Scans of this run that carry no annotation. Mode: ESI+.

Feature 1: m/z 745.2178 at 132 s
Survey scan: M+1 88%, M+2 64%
m/z (Th),Abundance
59.061,1000
718.306,553
696.341,487
728.690,471
366.988,462
110.987,424
163.158,394
61.898,367

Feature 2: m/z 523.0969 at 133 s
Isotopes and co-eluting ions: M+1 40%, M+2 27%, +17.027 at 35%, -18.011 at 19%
m/z (Th),Abundance
91.058,1000
359.027,230
418.996,196
167.056,166
73.048,141
299.061,93
301.059,83
344.976,62

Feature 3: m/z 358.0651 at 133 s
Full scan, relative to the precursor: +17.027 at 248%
m/z (Th),Abundance
91.058,1000
300.062,509
358.068,400
288.008,384
191.107,337
93.055,284
73.048,231
92.058,224
287.006,160
286.011,158

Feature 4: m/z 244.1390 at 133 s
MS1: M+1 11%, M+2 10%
m/z (Th),Abundance
119.019,1000
161.066,703
179.076,692
137.030,611
142.035,604
160.046,294
101.009,46
184.081,45

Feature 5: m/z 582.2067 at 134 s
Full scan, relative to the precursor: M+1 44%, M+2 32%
m/z (Th),Abundance
91.058,1000
444.429,958
509.113,916
498.707,890
441.686,881
342.911,879
297.271,794

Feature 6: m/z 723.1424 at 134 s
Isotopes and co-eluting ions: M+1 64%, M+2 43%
m/z (Th),Abundance
113.275,1000
101.389,969
80.952,926
70.622,895
59.936,835
57.393,802

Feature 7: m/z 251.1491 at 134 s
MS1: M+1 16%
m/z (Th),Abundance
167.055,1000
209.102,194
149.045,148
135.081,80
228.044,67

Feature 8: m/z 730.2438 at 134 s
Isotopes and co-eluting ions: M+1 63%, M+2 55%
m/z (Th),Abundance
202.284,1000
86.421,996
281.264,970
145.266,961
608.573,924
184.741,876
103.825,848
121.483,811
101.558,802
87.967,791

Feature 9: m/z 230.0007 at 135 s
m/z (Th),Abundance
94.707,1000
75.151,990
71.735,982
95.597,961
128.182,902
70.633,900
60.110,790
56.530,736

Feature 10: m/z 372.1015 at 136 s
m/z (Th),Abundance
91.058,1000
286.010,625
73.048,438
356.070,305
285.009,276
92.057,173
300.063,106
304.020,75
92.062,69
269.978,68

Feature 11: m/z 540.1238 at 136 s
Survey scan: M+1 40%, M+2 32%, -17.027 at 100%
m/z (Th),Abundance
91.058,1000
418.995,958
223.063,350
167.055,252
358.066,231
73.048,227
299.061,221
287.006,219
285.010,198
225.042,183

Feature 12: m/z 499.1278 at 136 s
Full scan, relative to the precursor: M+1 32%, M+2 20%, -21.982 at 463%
m/z (Th),Abundance
499.128,1000
401.419,109
351.781,89
95.046,89

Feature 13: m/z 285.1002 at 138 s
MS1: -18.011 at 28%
m/z (Th),Abundance
225.043,1000
227.041,467
225.062,242
227.021,179
268.978,108
247.012,57
261.029,55
226.043,53

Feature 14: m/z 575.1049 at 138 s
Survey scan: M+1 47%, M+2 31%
m/z (Th),Abundance
385.311,1000
308.954,924
363.206,909
162.916,851
444.137,845
436.309,812
223.011,792
285.138,776
508.915,744

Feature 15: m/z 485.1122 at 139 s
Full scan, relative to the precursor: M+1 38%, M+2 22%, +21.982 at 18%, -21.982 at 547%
m/z (Th),Abundance
485.111,1000
91.058,504
284.230,291
65.059,236
51.930,206

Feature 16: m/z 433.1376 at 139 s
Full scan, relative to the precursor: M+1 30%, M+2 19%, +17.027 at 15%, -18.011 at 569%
m/z (Th),Abundance
91.058,1000
359.028,366
344.977,333
73.048,216
342.997,145
363.023,101
346.977,81
404.102,74
107.849,62

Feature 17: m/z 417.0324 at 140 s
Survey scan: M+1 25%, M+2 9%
m/z (Th),Abundance
91.058,1000
346.973,574
357.068,284
73.048,233
417.034,170
93.055,122
359.030,120
344.979,82
92.057,78
287.005,65

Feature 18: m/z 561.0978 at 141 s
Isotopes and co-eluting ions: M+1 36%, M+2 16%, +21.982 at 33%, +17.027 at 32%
m/z (Th),Abundance
447.049,1000
537.101,960
324.850,750
265.998,695
389.794,673

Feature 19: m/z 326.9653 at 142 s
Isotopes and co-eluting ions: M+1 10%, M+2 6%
m/z (Th),Abundance
225.043,1000
227.022,575
295.678,462
101.920,446

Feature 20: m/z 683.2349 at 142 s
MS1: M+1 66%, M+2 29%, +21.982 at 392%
m/z (Th),Abundance
59.061,1000
194.214,439
267.134,436
588.847,433
675.707,430
187.043,429
403.023,428
56.012,366

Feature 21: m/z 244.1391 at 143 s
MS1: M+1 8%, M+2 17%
m/z (Th),Abundance
119.019,1000
161.066,765
179.076,751
142.035,595
137.029,580
160.046,251
228.040,119
101.009,83
184.082,54

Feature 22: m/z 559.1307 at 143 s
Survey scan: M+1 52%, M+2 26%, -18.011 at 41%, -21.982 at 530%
m/z (Th),Abundance
559.127,1000
509.981,391
160.946,389
316.664,384
81.005,341
154.991,326
55.908,289

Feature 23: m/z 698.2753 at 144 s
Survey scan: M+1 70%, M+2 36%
m/z (Th),Abundance
592.343,1000
582.524,922
638.432,897
128.919,842
204.114,785

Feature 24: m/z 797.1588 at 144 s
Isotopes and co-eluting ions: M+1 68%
m/z (Th),Abundance
458.704,1000
572.036,952
181.957,791
64.888,678

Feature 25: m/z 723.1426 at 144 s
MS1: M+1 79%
m/z (Th),Abundance
113.969,1000
64.012,896
107.906,824
55.988,791

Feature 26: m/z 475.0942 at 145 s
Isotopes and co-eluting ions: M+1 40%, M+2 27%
m/z (Th),Abundance
91.058,1000
415.037,568
344.977,366
262.815,160
324.809,154
373.972,145
161.042,135
196.084,134

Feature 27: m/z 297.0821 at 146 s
m/z (Th),Abundance
283.030,1000
91.058,320
281.051,293
266.999,223
225.043,142
256.263,121
265.020,76
73.048,61
227.022,45
264.801,43

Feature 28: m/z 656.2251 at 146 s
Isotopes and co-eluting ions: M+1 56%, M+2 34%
m/z (Th),Abundance
91.058,1000
360.056,510
619.081,500
432.230,442
500.167,437
106.059,405
103.942,384
108.865,377
60.077,372

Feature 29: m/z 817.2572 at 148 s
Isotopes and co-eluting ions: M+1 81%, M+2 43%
m/z (Th),Abundance
59.061,1000
776.426,272
596.249,163
98.956,143
379.443,134
65.908,118

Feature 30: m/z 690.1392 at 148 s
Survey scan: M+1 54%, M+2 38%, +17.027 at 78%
m/z (Th),Abundance
534.970,1000
91.058,814
167.055,488
121.004,365
64.977,341
544.023,341
456.981,340
95.930,320
140.096,316
56.951,305

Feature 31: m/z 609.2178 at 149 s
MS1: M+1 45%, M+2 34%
m/z (Th),Abundance
59.061,1000

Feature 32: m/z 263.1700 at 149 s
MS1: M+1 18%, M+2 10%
m/z (Th),Abundance
161.066,1000
119.019,984
179.076,944
137.030,557
101.009,84
161.041,78
179.052,63
203.112,57
104.993,42

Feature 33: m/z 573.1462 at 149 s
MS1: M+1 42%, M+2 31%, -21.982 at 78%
m/z (Th),Abundance
573.146,1000
499.311,189
153.093,179
487.327,163
114.905,151

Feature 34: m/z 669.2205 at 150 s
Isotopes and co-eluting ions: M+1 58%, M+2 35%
m/z (Th),Abundance
59.061,1000

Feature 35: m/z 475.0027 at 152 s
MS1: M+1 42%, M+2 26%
m/z (Th),Abundance
91.058,1000
73.048,227
118.014,86
344.976,84
208.193,75
468.899,74
140.180,71
183.803,68

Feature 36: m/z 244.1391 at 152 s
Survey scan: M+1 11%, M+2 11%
m/z (Th),Abundance
119.019,1000
161.066,888
179.076,849
137.029,674
142.035,668
160.045,310
101.009,112
184.081,60

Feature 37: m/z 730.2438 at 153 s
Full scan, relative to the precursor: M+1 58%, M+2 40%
m/z (Th),Abundance
340.990,1000
72.928,890
542.120,882
273.267,876
585.770,867
143.092,857
77.909,805
202.804,791
218.231,770

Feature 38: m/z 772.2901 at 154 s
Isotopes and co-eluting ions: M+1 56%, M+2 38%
m/z (Th),Abundance
651.669,1000
754.746,920
593.210,868
554.612,846
216.001,831
88.113,812
412.655,792
473.099,776

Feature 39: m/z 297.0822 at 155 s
m/z (Th),Abundance
283.030,1000
281.051,317
91.058,314
266.998,228
256.263,175
225.043,108
237.080,68
265.021,47
279.931,46
161.102,45

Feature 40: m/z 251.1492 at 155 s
m/z (Th),Abundance
167.055,1000
149.023,273
209.103,248
135.080,206
149.045,114
169.035,63
117.091,62
108.072,53
225.997,48
138.961,42

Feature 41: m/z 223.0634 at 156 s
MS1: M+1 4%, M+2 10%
m/z (Th),Abundance
223.063,1000
207.033,160
91.058,90
205.135,58

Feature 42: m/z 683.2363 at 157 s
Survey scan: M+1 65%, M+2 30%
m/z (Th),Abundance
59.061,1000
155.401,158
377.430,156
206.903,154
97.851,152
62.312,121
51.287,114

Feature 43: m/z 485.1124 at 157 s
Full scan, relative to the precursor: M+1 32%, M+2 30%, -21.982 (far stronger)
m/z (Th),Abundance
485.110,1000
409.817,956
116.889,784
66.072,707
53.041,616

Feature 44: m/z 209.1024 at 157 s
m/z (Th),Abundance
167.055,1000
149.023,996
135.080,501
149.045,91
209.102,56
169.035,54
167.033,47

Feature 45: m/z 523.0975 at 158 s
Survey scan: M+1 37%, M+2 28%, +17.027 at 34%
m/z (Th),Abundance
91.058,1000
359.028,459
167.056,250
208.005,221
347.222,216
73.047,189
129.955,170
297.908,168
53.970,151

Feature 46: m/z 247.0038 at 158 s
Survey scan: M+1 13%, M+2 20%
m/z (Th),Abundance
104.993,1000
124.087,672
205.988,296
140.004,203
193.823,203

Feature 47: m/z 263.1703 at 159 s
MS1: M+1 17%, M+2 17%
m/z (Th),Abundance
119.019,1000
161.066,946
179.076,854
137.030,541
161.041,147
179.051,110
101.009,73
104.993,69

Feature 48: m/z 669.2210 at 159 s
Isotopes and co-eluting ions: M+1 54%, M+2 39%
m/z (Th),Abundance
59.061,1000
91.058,297
167.055,284
511.259,223
489.048,192
385.458,187
102.106,173
56.953,171
68.014,163
112.103,143

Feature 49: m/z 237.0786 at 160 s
m/z (Th),Abundance
237.079,1000
223.064,296
98.428,194
60.965,142
66.284,139

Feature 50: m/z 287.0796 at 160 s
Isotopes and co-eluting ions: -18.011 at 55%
m/z (Th),Abundance
227.041,1000
117.960,954
165.068,742
85.978,689

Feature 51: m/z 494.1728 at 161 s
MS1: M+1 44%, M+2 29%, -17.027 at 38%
m/z (Th),Abundance
286.382,1000
403.609,799
476.631,795
224.848,766
89.138,761
94.226,730
177.412,680
59.972,608

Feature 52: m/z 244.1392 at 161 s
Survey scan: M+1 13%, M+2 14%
m/z (Th),Abundance
119.019,1000
179.076,899
161.066,853
137.029,619
142.035,596
160.045,325
101.009,82
184.082,52

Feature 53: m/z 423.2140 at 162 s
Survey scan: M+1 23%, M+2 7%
m/z (Th),Abundance
219.906,1000
355.792,993
129.104,984
143.334,936
75.262,837
54.380,708

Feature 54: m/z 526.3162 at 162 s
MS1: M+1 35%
m/z (Th),Abundance
209.116,1000
70.764,868
101.673,838
95.430,724
54.940,637
50.824,518

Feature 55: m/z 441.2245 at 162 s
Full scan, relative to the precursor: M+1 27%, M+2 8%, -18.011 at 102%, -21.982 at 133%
m/z (Th),Abundance
441.221,1000
68.090,655
217.886,601
58.046,495

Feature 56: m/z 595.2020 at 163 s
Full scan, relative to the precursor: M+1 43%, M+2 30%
m/z (Th),Abundance
59.061,1000
91.058,602
167.055,489
158.040,252
50.925,191

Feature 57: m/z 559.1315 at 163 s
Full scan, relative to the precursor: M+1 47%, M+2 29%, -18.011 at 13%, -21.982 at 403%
m/z (Th),Abundance
536.713,1000
311.704,863
444.503,843
392.178,799
483.382,777

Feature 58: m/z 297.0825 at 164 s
m/z (Th),Abundance
283.030,1000
281.050,288
91.058,269
266.999,208
256.263,189
225.042,132
73.048,86

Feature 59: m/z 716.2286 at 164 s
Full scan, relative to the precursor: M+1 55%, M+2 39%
m/z (Th),Abundance
651.455,1000
639.377,961
140.102,889
106.014,808
193.943,794
170.928,767

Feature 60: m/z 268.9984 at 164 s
m/z (Th),Abundance
104.993,1000
84.092,403
143.973,399
60.925,295

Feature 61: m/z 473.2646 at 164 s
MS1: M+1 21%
m/z (Th),Abundance
59.061,1000
413.265,703
291.002,498
171.104,498
158.807,497
75.011,437
57.057,416

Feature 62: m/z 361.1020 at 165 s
m/z (Th),Abundance
277.009,1000
258.997,326
312.041,316
73.007,277
67.075,277
116.087,276
117.927,259

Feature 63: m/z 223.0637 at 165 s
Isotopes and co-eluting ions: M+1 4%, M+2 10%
m/z (Th),Abundance
223.063,1000
207.033,94
89.031,71
159.050,66
84.092,59

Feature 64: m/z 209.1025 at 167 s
m/z (Th),Abundance
167.055,1000
149.023,661
135.080,586
149.043,112
209.102,66

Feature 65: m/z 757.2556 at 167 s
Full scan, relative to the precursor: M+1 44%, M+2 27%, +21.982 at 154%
m/z (Th),Abundance
59.061,1000
659.999,520
680.078,481
744.082,473
207.163,429
161.013,421

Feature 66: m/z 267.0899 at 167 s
m/z (Th),Abundance
201.662,1000
59.671,821
51.365,768

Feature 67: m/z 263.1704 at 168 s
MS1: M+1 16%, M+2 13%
m/z (Th),Abundance
161.066,1000
179.076,938
119.019,923
137.029,535
161.041,125
179.051,81
101.009,81
104.993,43

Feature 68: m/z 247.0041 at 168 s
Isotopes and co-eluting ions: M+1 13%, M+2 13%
m/z (Th),Abundance
124.087,1000
104.993,736
125.461,221
133.158,215
92.162,213
131.637,210
136.769,197
187.373,196
93.585,195
59.877,178

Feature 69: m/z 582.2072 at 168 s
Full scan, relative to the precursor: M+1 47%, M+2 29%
m/z (Th),Abundance
109.932,1000
288.309,961
76.075,898
215.146,781
50.972,629

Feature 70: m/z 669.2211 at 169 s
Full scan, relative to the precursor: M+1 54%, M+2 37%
m/z (Th),Abundance
59.061,1000
566.202,344
276.310,275
190.105,273
100.134,206

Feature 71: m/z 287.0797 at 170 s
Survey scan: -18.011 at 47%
m/z (Th),Abundance
227.041,1000
258.774,797
227.021,791
122.110,758
162.919,733
119.883,697
143.076,676

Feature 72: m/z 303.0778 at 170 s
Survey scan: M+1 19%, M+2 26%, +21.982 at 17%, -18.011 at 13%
m/z (Th),Abundance
145.101,1000
86.521,829
145.113,826
152.269,805
142.474,803
107.230,792
55.252,763
61.868,750
52.347,718

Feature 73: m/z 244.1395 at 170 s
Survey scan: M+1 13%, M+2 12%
m/z (Th),Abundance
119.019,1000
161.066,913
179.076,872
137.030,711
142.035,604
160.046,329
101.009,106
184.082,68
161.041,58

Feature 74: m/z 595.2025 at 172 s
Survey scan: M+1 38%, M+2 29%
m/z (Th),Abundance
59.061,1000
91.058,349
113.117,306
103.126,297
81.993,273
573.578,267
348.895,264
103.120,244

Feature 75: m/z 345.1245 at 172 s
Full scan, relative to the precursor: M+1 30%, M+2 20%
m/z (Th),Abundance
261.030,1000
128.884,66
143.923,59
292.720,56
83.075,52
50.900,47

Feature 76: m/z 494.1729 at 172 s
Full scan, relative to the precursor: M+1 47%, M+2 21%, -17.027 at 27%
m/z (Th),Abundance
326.380,1000
399.311,985
394.789,963
251.181,917
105.999,916
201.071,913
223.128,909
140.138,892

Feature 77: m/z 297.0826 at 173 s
m/z (Th),Abundance
283.031,1000
281.052,365
91.058,282
256.263,238
266.999,215
225.042,136
91.978,69
108.991,67

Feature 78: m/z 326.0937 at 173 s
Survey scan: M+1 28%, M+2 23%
m/z (Th),Abundance
261.031,1000
135.063,225
149.925,221
181.020,218
226.870,186

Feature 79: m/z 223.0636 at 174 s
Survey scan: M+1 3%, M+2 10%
m/z (Th),Abundance
223.063,1000
207.033,244
120.979,113
128.263,106
92.155,94
157.542,80
213.628,79
55.887,66

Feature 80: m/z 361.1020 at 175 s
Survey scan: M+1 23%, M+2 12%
m/z (Th),Abundance
277.008,1000
258.998,311
295.977,290
122.114,204

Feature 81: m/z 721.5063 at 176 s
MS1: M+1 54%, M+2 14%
m/z (Th),Abundance
59.061,1000
713.597,227
370.181,220
295.245,212
53.050,161

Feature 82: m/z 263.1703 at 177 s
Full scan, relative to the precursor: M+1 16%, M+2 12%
m/z (Th),Abundance
119.019,1000
161.066,977
179.076,859
137.030,570
161.040,164
179.052,156
101.009,82
203.113,74

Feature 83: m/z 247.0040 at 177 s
m/z (Th),Abundance
104.993,1000
124.087,988
182.051,679
140.004,508
205.988,458
121.994,428
145.009,330
94.928,260
121.016,246
81.867,211

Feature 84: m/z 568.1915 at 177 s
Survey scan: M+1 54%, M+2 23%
m/z (Th),Abundance
237.080,1000
113.003,860
294.653,711

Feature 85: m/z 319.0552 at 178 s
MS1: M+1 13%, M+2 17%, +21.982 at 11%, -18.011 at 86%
m/z (Th),Abundance
230.222,1000
163.900,958
142.083,817
82.907,735
55.016,676

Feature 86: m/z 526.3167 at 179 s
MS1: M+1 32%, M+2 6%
m/z (Th),Abundance
209.117,1000
136.371,572
228.679,545
508.109,538
456.305,537
57.650,496
65.317,473
89.825,443

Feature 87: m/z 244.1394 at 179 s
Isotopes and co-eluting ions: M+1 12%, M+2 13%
m/z (Th),Abundance
119.019,1000
179.076,857
161.066,827
137.029,732
142.035,620
160.045,296
101.009,87
161.041,73
184.082,46

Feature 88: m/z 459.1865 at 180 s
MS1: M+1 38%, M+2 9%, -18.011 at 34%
m/z (Th),Abundance
182.171,1000
251.370,919
79.216,883
145.269,859
174.381,838
132.205,829
117.613,819
87.856,799
136.677,774
94.402,754

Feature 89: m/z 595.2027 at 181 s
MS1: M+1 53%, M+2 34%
m/z (Th),Abundance
59.061,1000
126.927,636
259.053,579
263.937,545
105.924,531
150.179,483
72.104,461

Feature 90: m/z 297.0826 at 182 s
m/z (Th),Abundance
283.030,1000
91.058,228
281.052,227
256.264,169
266.997,156
225.043,131
73.047,67
236.848,64
209.002,64
70.012,61

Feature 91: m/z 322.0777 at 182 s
m/z (Th),Abundance
299.061,1000
97.547,319
118.192,306
299.638,301
153.218,292
66.732,274
61.553,273
81.164,273
59.800,268

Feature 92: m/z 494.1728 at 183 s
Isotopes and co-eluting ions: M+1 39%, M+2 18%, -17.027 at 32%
m/z (Th),Abundance
461.396,1000
180.936,901
334.787,852
392.042,808
339.146,773
354.183,729

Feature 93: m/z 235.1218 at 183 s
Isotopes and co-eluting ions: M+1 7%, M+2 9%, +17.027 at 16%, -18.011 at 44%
m/z (Th),Abundance
108.097,1000
135.891,957
71.072,913
156.965,870

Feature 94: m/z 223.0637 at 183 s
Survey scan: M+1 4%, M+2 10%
m/z (Th),Abundance
223.063,1000
207.033,118
165.873,79
64.947,67

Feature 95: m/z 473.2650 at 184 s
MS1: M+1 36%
m/z (Th),Abundance
287.723,1000
210.164,965
59.061,954
67.020,812
68.044,796

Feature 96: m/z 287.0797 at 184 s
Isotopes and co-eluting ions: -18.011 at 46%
m/z (Th),Abundance
263.029,1000
227.022,748
214.881,581
83.923,544
281.982,521
220.202,496

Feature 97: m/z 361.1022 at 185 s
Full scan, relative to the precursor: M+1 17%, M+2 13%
m/z (Th),Abundance
277.008,1000
258.998,421
268.820,219
295.979,177
301.062,174
327.676,143
99.135,130
110.881,128
118.044,122

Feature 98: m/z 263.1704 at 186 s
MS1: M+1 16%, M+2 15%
m/z (Th),Abundance
161.066,1000
119.019,999
179.076,872
137.029,678
161.040,239
179.052,146
101.009,90
203.113,55

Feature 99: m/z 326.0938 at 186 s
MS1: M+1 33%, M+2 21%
m/z (Th),Abundance
261.030,1000
105.028,159
147.157,149
124.088,141
221.953,137

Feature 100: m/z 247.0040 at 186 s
m/z (Th),Abundance
104.993,1000
124.087,938
205.987,902
140.004,725
182.051,480
121.994,407
139.027,403
163.019,394
145.009,288
164.040,260

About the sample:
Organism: Homo sapiens
Instrument: Thermo Scientific Q Exactive Orbitrap
Study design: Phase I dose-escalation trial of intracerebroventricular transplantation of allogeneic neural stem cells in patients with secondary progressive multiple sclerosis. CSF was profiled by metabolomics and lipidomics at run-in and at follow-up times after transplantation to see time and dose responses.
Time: run-in end (before transplantation)
Clinical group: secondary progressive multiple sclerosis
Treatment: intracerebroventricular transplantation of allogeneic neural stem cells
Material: cerebrospinal fluid
Method: lipidomics positive mode
Data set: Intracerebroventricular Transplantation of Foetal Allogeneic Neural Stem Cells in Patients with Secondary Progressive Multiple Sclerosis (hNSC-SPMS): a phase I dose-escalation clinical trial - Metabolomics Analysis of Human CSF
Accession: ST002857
